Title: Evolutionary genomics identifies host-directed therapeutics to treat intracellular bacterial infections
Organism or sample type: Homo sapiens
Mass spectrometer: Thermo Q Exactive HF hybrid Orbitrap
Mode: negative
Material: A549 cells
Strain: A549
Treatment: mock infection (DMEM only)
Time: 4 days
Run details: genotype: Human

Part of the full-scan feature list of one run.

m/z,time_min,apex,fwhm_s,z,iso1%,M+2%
131.0348,7.03,2.6e5,5,-,-,-
484.5569,7.03,2.1e5,4,-,-,-
116.0352,7.04,6.3e5,24,-,-,-
201.7501,7.04,1.2e5,8,-,-,-
256.8219,7.04,1.0e6,6,-,-,-
117.0192,7.04,9.9e5,21,-,-,-
253.8268,7.04,8.8e5,6,-,-,-
219.8452,7.04,8.3e5,5,-,-,-
119.0540,7.04,4.4e5,16,-,-,-
260.8158,7.04,4.2e5,5,-,-,-
267.8478,7.04,3.2e5,3,-,-,-
144.0665,7.04,2.4e5,14,-,-,-
315.8333,7.04,1.8e5,3,-,-,-
137.0243,7.04,1.8e5,11,-,-,-
133.0666,7.04,1.7e5,14,-,-,-
63.9560,7.04,1.5e5,7,-,-,-
317.8306,7.04,1.3e5,4,-,-,-
298.8070,7.04,1.2e5,12,-,-,-
63.9570,7.04,1.2e5,17,-,-,-
388.6332,7.04,1.1e5,4,-,-,-
72.9931,7.04,1.0e5,5,-,-,-
258.8188,7.05,1.0e6,6,-,-,-
265.8508,7.05,3.9e5,4,-,-,-
92.9280,7.05,3.8e5,7,-,-,-
158.0822,7.05,3.5e5,16,-,-,-
102.0196,7.05,3.3e5,9,-,-,-
145.0505,7.05,2.1e5,11,-,-,-
64.4552,7.05,1.7e5,6,-,-,-
241.8241,7.05,1.7e5,5,-,-,-
64.4562,7.05,1.1e5,6,-,-,-
384.6375,7.05,1.1e5,5,-,-,-
283.8171,7.05,1.1e5,9,-,-,-
160.8341,7.06,1.7e5,2,-,-,-
87.0087,7.07,1.0e6,27,-,-,-
221.8423,7.07,5.3e5,5,-,-,-
197.7941,7.07,2.1e5,7,-,-,-
257.8965,7.07,1.9e5,7,-,-,-
105.0193,7.07,1.5e5,14,-,-,-
126.9049,7.08,9.4e5,24,-,-,-
261.8131,7.08,7.1e5,6,-,-,-
128.0352,7.08,6.2e5,27,-,-,-
130.0509,7.08,1.9e5,14,-,-,-
386.6352,7.08,1.5e5,4,-,-,-
220.8530,7.08,1.2e5,4,-,-,-
285.8140,7.08,1.1e5,11,-,-,-
132.0124,7.08,4.3e5,5,-,-,-
199.7504,7.08,3.2e5,8,-,-,-
228.0699,7.08,1.2e5,8,-,-,-
201.7965,7.08,1.0e5,4,-,-,-
187.0378,7.09,4.8e5,4,-,-,-
161.8497,7.09,4.7e5,5,-,-,-
163.8468,7.09,4.5e5,7,-,-,-
197.8217,7.09,2.1e5,8,-,-,-
122.8941,7.09,2.0e5,6,-,-,-
125.8730,7.10,6.2e5,10,-,-,-
203.8442,7.10,5.9e5,5,-,-,-
170.9021,7.10,2.4e5,20,-,-,-
206.8398,7.10,1.7e5,5,-,-,-
165.8438,7.10,1.4e5,5,-,-,-
211.8309,7.10,2.7e5,5,-,-,-
212.0750,7.10,2.1e5,32,-,-,-
197.0667,7.10,1.8e5,4,-,-,-
189.0348,7.10,1.5e5,4,-,-,-
199.8735,7.11,1.5e5,7,-,-,-
151.0610,7.11,1.4e5,5,-,-,-
197.8568,7.12,8.5e5,4,-,-,-
195.8592,7.12,7.1e5,4,-,-,-
197.7539,7.12,6.2e5,5,-,-,-
195.7579,7.12,4.9e5,4,-,-,-
127.8700,7.12,3.9e5,8,-,-,-
179.8403,7.12,8.9e5,7,-,-,-
183.8344,7.12,3.3e5,5,-,-,-
159.8600,7.12,1.7e5,7,-,-,-
192.9287,7.12,1.3e5,2,-,-,-
215.8684,7.13,1.1e6,14,-,-,-
181.8375,7.13,9.0e5,5,-,-,-
217.8655,7.13,7.7e5,13,-,-,-
75.0087,7.13,7.1e5,21,-,-,-
301.8629,7.13,3.5e5,10,-,-,-
233.1546,7.13,2.7e5,28,-,-,-
129.0556,7.13,2.4e5,13,-,-,-
94.9950,7.13,1.7e5,18,-,-,-
121.0294,7.13,1.4e5,22,-,-,-
239.8271,7.13,1.4e5,7,-,-,-
80.9886,7.13,1.3e5,6,-,-,-
201.8705,7.13,1.3e5,6,-,-,-
113.0076,7.13,1.1e5,16,-,-,-
297.8690,7.14,1.1e6,10,1,10,86
112.9992,7.14,1.9e5,11,-,-,-
240.1038,7.17,5.5e5,3,1,16,-
160.8790,7.17,5.1e5,5,-,-,-
261.8923,7.17,5.1e5,11,-,-,-
119.0349,7.17,2.0e5,11,-,-,-
276.0176,7.17,1.7e5,3,-,-,-
164.8745,7.17,1.5e5,17,-,-,-
219.8625,7.17,1.3e5,10,-,-,-
125.8999,7.17,1.4e5,7,-,-,-
142.0508,7.17,1.4e5,20,-,-,-
144.9917,7.17,1.4e5,8,-,-,-
265.9888,7.17,1.2e5,3,-,-,-
160.8342,7.18,2.7e5,11,-,-,-
130.0873,7.18,2.2e5,4,-,-,-
225.8973,7.18,1.9e5,6,-,-,-
391.9936,7.18,1.0e5,4,-,-,-
318.0609,7.19,6.5e5,4,1,13,30
282.0844,7.19,8.9e5,3,1,14,-
195.8629,7.20,3.5e5,2,-,-,-
151.0610,7.20,3.0e5,3,-,-,-
197.0667,7.20,2.1e5,3,-,-,-
380.0614,7.20,1.2e5,4,-,-,-
187.0378,7.21,5.4e5,3,-,-,-
265.8509,7.21,5.3e5,15,-,-,-
160.8794,7.21,4.8e5,5,-,-,-
247.1121,7.21,3.9e5,4,-,-,-
263.8894,7.21,3.6e5,12,-,-,-
162.8311,7.21,2.6e5,11,-,-,-
189.0349,7.21,2.1e5,2,-,-,-
90.9872,7.21,1.6e5,15,-,-,-
183.0425,7.21,1.0e5,6,-,-,-
255.8952,7.23,1.1e5,8,-,-,-
127.8700,7.24,1.6e5,8,-,-,-
215.1400,7.24,7.4e5,3,1,12,-
123.9019,7.24,3.6e5,18,-,-,-
223.8393,7.24,1.1e5,16,-,-,-
160.8056,7.25,5.6e5,10,-,-,-
162.8019,7.25,4.2e5,6,-,-,-
190.0720,7.25,1.7e5,4,-,-,-
235.1088,7.25,1.4e5,5,-,-,-
197.8603,7.26,2.8e5,3,-,-,-
164.7987,7.26,1.3e5,11,-,-,-
199.8570,7.26,1.2e5,8,-,-,-
164.8762,7.26,1.2e5,3,-,-,-
255.7493,7.26,1.1e5,6,-,-,-
346.9632,7.27,4.1e5,3,-,-,-
336.0913,7.27,3.8e5,3,-,-,-
267.8479,7.27,3.7e5,15,-,-,-
235.9260,7.27,2.4e5,22,-,-,-
182.8964,7.27,2.3e5,15,-,-,-
348.9601,7.27,1.9e5,3,-,-,-
382.9402,7.27,1.9e5,3,-,-,-
64.5192,7.27,1.4e5,4,-,-,-
285.0939,7.28,4.1e5,3,-,-,-
320.0750,7.28,3.1e5,3,-,-,-
138.8600,7.28,2.7e5,15,-,-,-
384.9369,7.28,2.1e5,3,-,-,-
322.0230,7.28,1.2e5,3,-,-,-
64.5202,7.28,1.1e5,2,-,-,-
332.0077,7.28,1.2e5,3,-,-,-
125.8998,7.29,1.5e5,8,-,-,-
311.9942,7.29,1.2e5,3,-,-,-
102.9487,7.31,1.2e5,11,-,-,-
190.9284,7.32,1.3e6,17,1,4,-
166.8330,7.32,1.1e6,20,-,-,-
161.8424,7.32,7.8e5,24,-,-,-
163.8394,7.32,7.6e5,16,-,-,-
146.9385,7.32,5.4e5,19,-,-,-
162.8000,7.32,5.2e5,2,-,-,-
126.8809,7.32,4.1e5,15,-,-,-
160.8818,7.32,3.5e5,2,-,-,-
160.8500,7.32,2.8e5,13,-,-,-
162.8455,7.32,2.3e5,9,-,-,-
160.8483,7.32,2.3e5,8,-,-,-
146.0457,7.32,2.0e5,3,-,-,-
164.7964,7.32,1.7e5,3,-,-,-
220.8530,7.32,1.1e5,15,-,-,-
180.8995,7.33,6.8e5,16,-,-,-
189.8580,7.33,6.2e5,8,-,-,-
160.8033,7.33,5.5e5,3,-,-,-
165.8364,7.33,2.8e5,17,-,-,-
162.8471,7.33,2.7e5,13,-,-,-
222.8421,7.33,1.7e5,9,-,-,-
160.8522,7.33,1.3e5,9,-,-,-
134.0471,7.33,1.1e5,7,-,-,-
162.8493,7.33,1.1e5,9,-,-,-
255.7449,7.33,1.0e5,5,-,-,-
160.0614,7.33,3.1e5,3,-,-,-
128.8780,7.33,2.5e5,14,-,-,-
136.9097,7.33,2.2e5,17,-,-,-
197.8575,7.33,2.0e5,4,-,-,-
195.8598,7.33,1.6e5,4,-,-,-
191.8551,7.35,1.1e5,8,-,-,-
136.8630,7.35,1.2e6,15,-,-,-
187.8609,7.35,1.0e6,8,-,-,-
170.8707,7.35,8.2e5,16,-,-,-
172.8677,7.35,5.3e5,17,-,-,-
315.8334,7.35,2.0e5,5,-,-,-
90.9884,7.35,1.9e5,4,-,-,-
317.8301,7.35,1.6e5,11,-,-,-
188.9329,7.35,1.0e5,19,-,-,-
187.0723,7.36,1.9e5,2,-,-,-
186.8655,7.36,1.4e5,7,-,-,-
141.8680,7.36,1.1e5,8,-,-,-
196.8944,7.36,1.0e5,5,-,-,-
231.9316,7.37,7.7e5,8,-,-,-
154.9281,7.37,2.3e5,6,-,-,-
92.9280,7.37,6.1e5,12,-,-,-
117.0191,7.37,4.0e5,5,-,-,-
94.9250,7.37,3.8e5,24,-,-,-
257.0626,7.37,1.2e5,4,-,-,-
125.9002,7.37,1.2e5,2,-,-,-
225.0615,7.38,8.1e5,3,1,7,-
266.0881,7.38,7.9e5,2,1,11,-
326.9032,7.38,2.4e5,1,-,-,-
119.0348,7.38,2.4e5,3,-,-,-
161.0455,7.38,2.1e5,3,-,-,-
293.0492,7.38,1.9e5,1,-,-,-
258.9159,7.38,1.7e5,2,-,-,-
220.0826,7.38,1.5e5,2,-,-,-
71.0138,7.38,1.2e5,2,-,-,-
143.0349,7.38,1.2e5,3,-,-,-
101.0244,7.38,1.1e5,7,-,-,-
646.8561,7.39,1.8e5,6,-,-,-
714.8440,7.39,1.3e5,3,-,-,-
685.8647,7.40,1.3e5,4,-,-,-
98.9067,7.40,1.0e5,4,-,-,-
651.8710,7.40,1.2e5,3,-,-,-
148.0437,7.40,1.1e5,4,-,-,-
68.9956,7.42,2.8e5,3,-,-,-
317.0556,7.43,1.8e5,2,-,-,-
861.3495,7.43,1.0e5,3,-,-,-
172.9411,7.45,2.2e5,7,-,-,-
113.3246,7.45,4.2e5,3,-,-,-
68.9955,7.45,4.2e5,2,-,-,-
91.0198,7.45,2.0e5,13,-,-,-
442.8940,7.46,5.3e5,9,-,-,-
240.9286,7.46,3.5e5,7,-,-,-
308.9161,7.46,4.5e5,7,-,-,-
578.8688,7.46,2.8e5,10,-,-,-
376.9038,7.46,2.5e5,10,-,-,-
512.8784,7.46,1.6e5,4,-,-,-
318.9519,7.47,1.3e6,15,-,-,-
374.9066,7.47,9.6e5,6,-,-,-
249.0293,7.47,7.6e5,4,-,-,-
170.9441,7.47,6.6e5,6,-,-,-
181.0157,7.47,5.4e5,4,-,-,-
248.9757,7.47,4.8e5,12,-,-,-
317.0467,7.47,4.7e5,4,-,-,-
79.2389,7.47,4.4e5,11,-,-,-
84.9907,7.47,4.3e5,17,-,-,-
316.9695,7.47,3.7e5,10,-,-,-
510.8815,7.47,3.6e5,11,-,-,-
180.9820,7.47,3.5e5,4,-,-,-
84.0091,7.47,1.1e5,10,-,-,-
589.9015,7.48,1.1e6,10,-,-,-
691.3812,7.48,4.5e5,10,2,58,-
444.8913,7.48,2.5e5,5,-,-,-
65.4350,7.48,1.6e5,11,-,-,-
453.0935,7.48,1.4e5,3,-,-,-
521.9136,7.49,1.2e6,10,-,-,-
113.2311,7.49,2.5e5,9,-,-,-
827.3557,7.49,2.0e5,12,-,-,-
726.8781,7.49,1.8e5,6,-,-,-
554.9040,7.49,1.5e5,6,-,-,-
112.9795,7.49,1.0e6,5,-,-,-
68.9956,7.49,3.3e5,5,-,-,-
861.3499,7.49,2.4e5,5,2,95,-
157.0117,7.49,2.3e5,12,-,-,-
250.9646,7.50,1.3e6,11,-,-,-
249.0329,7.50,7.7e5,8,-,-,-
62.2405,7.50,7.6e5,15,-,-,-
182.9770,7.50,6.0e5,12,-,-,-
79.2374,7.50,5.7e5,11,-,-,-
317.0520,7.50,5.3e5,6,-,-,-
96.2343,7.50,3.2e5,11,-,-,-
758.8670,7.51,1.3e6,11,-,-,-
112.6477,7.51,4.2e5,10,-,-,-
590.9024,7.51,3.9e5,11,-,-,-
759.3692,7.51,3.5e5,4,-,-,-
65.4341,7.51,2.4e5,14,-,-,-
130.2281,7.51,1.6e5,9,-,-,-
72.9884,7.51,1.5e5,12,-,-,-
130.2305,7.51,1.2e5,6,-,-,-
72.9894,7.52,1.1e5,5,-,-,-
793.3625,7.53,2.8e5,11,-,-,-
860.8481,7.53,1.2e6,27,-,-,-
62.2415,7.53,5.6e5,11,-,-,-
623.3936,7.53,3.0e5,6,-,-,-
96.2362,7.53,2.5e5,12,-,-,-
113.2334,7.53,1.7e5,27,-,-,-
83.9977,7.53,1.1e5,4,-,-,-
657.3870,7.54,3.7e5,7,-,-,-
454.9272,7.55,6.9e5,10,-,-,-
522.9144,7.55,4.3e5,11,-,-,-
658.8896,7.55,3.0e5,6,-,-,-
759.8691,7.55,2.0e5,13,-,-,-
180.9298,7.56,6.0e5,12,-,-,-
894.8422,7.56,4.8e5,19,-,-,-
725.3747,7.56,4.0e5,10,2,124,-
113.3250,7.56,3.8e5,5,-,-,-
793.8639,7.56,3.0e5,13,-,-,-
90.9878,7.56,1.7e5,13,-,-,-
113.9666,7.56,1.6e5,11,-,-,-
180.9274,7.57,6.0e5,10,-,-,-
180.9825,7.57,3.2e5,7,-,-,-
826.8551,7.58,6.9e5,11,-,-,-
248.9486,7.58,3.1e5,4,-,-,-
68.9956,7.58,2.8e5,12,-,-,-
228.0490,7.60,1.3e5,4,-,-,-
384.7923,7.61,1.7e5,4,-,-,-
248.8857,7.64,4.6e5,2,-,-,-
520.8866,7.65,1.2e5,8,-,-,-
861.3499,7.66,2.0e5,15,-,-,-
222.0982,7.66,7.0e5,3,-,-,-
112.9782,7.66,6.2e5,3,-,-,-
268.1038,7.66,3.3e5,3,-,-,-
180.9824,7.66,2.6e5,6,-,-,-
316.9694,7.66,2.3e5,4,-,-,-
385.0691,7.67,1.2e5,6,-,-,-
84.0091,7.67,1.1e5,4,-,-,-
93.0079,7.68,1.1e5,4,-,-,-
113.3249,7.70,2.2e5,5,-,-,-
113.0107,7.70,1.7e5,4,-,-,-
316.8476,7.74,2.9e5,4,-,-,-
317.0544,7.74,3.5e5,7,-,-,-
726.8782,7.74,1.1e5,3,-,-,-
248.9756,7.75,3.1e5,5,-,-,-
316.0413,7.76,1.3e5,7,-,-,-
68.9956,7.76,2.7e5,5,-,-,-
90.9883,7.76,1.8e5,8,-,-,-
384.7917,7.78,1.3e5,5,-,-,-
248.8931,7.80,2.4e5,4,-,-,-
249.0354,7.81,5.1e5,4,-,-,-
316.8487,7.81,3.2e5,6,-,-,-
248.0539,7.81,2.0e5,2,-,-,-
91.0200,7.81,1.5e5,5,-,-,-
346.1021,7.82,2.7e5,6,-,-,-
414.0896,7.82,2.2e5,5,-,-,-
255.0961,7.82,1.4e5,9,-,-,-
278.1146,7.83,5.2e5,5,-,-,-
453.1009,7.83,1.1e5,12,-,-,-
228.0807,7.83,1.1e5,3,-,-,-
308.9165,7.83,1.1e5,2,-,-,-
130.2283,7.83,1.1e5,10,-,-,-
249.0325,7.84,6.0e5,11,-,-,-
181.0168,7.84,5.1e5,9,-,-,-
317.0511,7.84,3.8e5,7,-,-,-
385.0711,7.84,2.0e5,9,-,-,-
113.3249,7.85,3.5e5,3,-,-,-
112.6477,7.85,3.4e5,3,-,-,-
180.9635,7.85,2.7e5,5,-,-,-
384.7951,7.85,2.0e5,6,-,-,-
452.7441,7.85,1.3e5,7,-,-,-
759.8690,7.85,1.2e5,13,-,-,-
227.0772,7.85,1.1e6,9,-,-,-
196.0227,7.85,3.2e5,9,-,-,-
187.1087,7.85,3.2e5,8,-,-,-
187.9998,7.85,2.8e5,7,-,-,-
520.8867,7.85,1.4e5,10,-,-,-
259.9823,7.85,1.3e5,8,-,-,-
161.0454,7.85,1.2e5,6,-,-,-
249.0293,7.86,3.9e5,6,-,-,-
248.9453,7.86,3.5e5,12,-,-,-
306.9191,7.86,3.4e5,7,-,-,-
317.0467,7.86,2.5e5,6,-,-,-
331.9978,7.86,2.1e5,5,-,-,-
895.3443,7.86,1.4e5,4,-,-,-
264.0102,7.87,2.3e5,8,-,-,-
179.0561,7.87,7.6e5,8,-,-,-
174.0406,7.87,3.4e5,8,-,-,-
191.9947,7.87,3.2e5,8,-,-,-
115.9204,7.87,1.3e5,9,-,-,-
353.0943,7.87,1.1e5,3,-,-,-
231.1350,7.87,1.1e5,10,-,-,-
124.0073,7.88,7.8e5,8,-,-,-
128.0352,7.88,6.1e5,13,-,-,-
217.1193,7.88,5.4e5,3,-,-,-
327.9697,7.88,1.3e5,6,-,-,-
133.0666,7.89,2.2e5,12,-,-,-
119.0347,7.89,1.2e5,4,-,-,-
225.0616,7.90,7.7e5,7,-,-,-
68.9956,7.90,2.9e5,2,-,-,-
285.1069,7.90,2.5e5,4,-,-,-
120.0124,7.90,1.5e5,5,-,-,-
308.9161,7.90,1.4e5,5,-,-,-
97.0117,7.91,1.1e5,3,-,-,-
248.8863,7.92,4.5e5,9,-,-,-
316.8420,7.92,2.7e5,5,-,-,-
181.0203,7.92,1.5e5,6,-,-,-
259.1300,7.93,2.0e5,3,-,-,-
326.9033,7.94,1.9e5,10,-,-,-
112.9648,7.94,1.3e6,3,-,-,-
68.9957,7.94,1.8e5,39,-,-,-
96.9696,7.96,1.3e6,3,-,-,-
241.0805,7.96,2.6e5,3,-,-,-
269.0213,7.96,2.5e5,3,-,-,-
258.9158,7.96,1.8e5,9,-,-,-
334.9763,7.96,1.2e5,8,-,-,-
173.0930,7.97,1.1e6,3,1,7,-
247.0394,7.97,4.8e5,3,1,11,-
266.9888,7.97,2.3e5,7,-,-,-
510.8813,7.97,1.2e5,9,-,-,-
578.8692,7.97,1.0e5,6,-,-,-
126.9049,7.98,6.1e5,8,-,-,-
166.9750,7.99,2.4e5,5,-,-,-
394.8907,7.99,2.4e5,6,-,-,-
123.9019,7.99,1.1e5,9,-,-,-
458.8891,7.99,1.1e5,9,-,-,-
199.0013,7.99,9.5e5,6,-,-,-
258.1459,7.99,8.5e5,3,1,11,-
203.0173,8.00,7.8e5,7,-,-,-
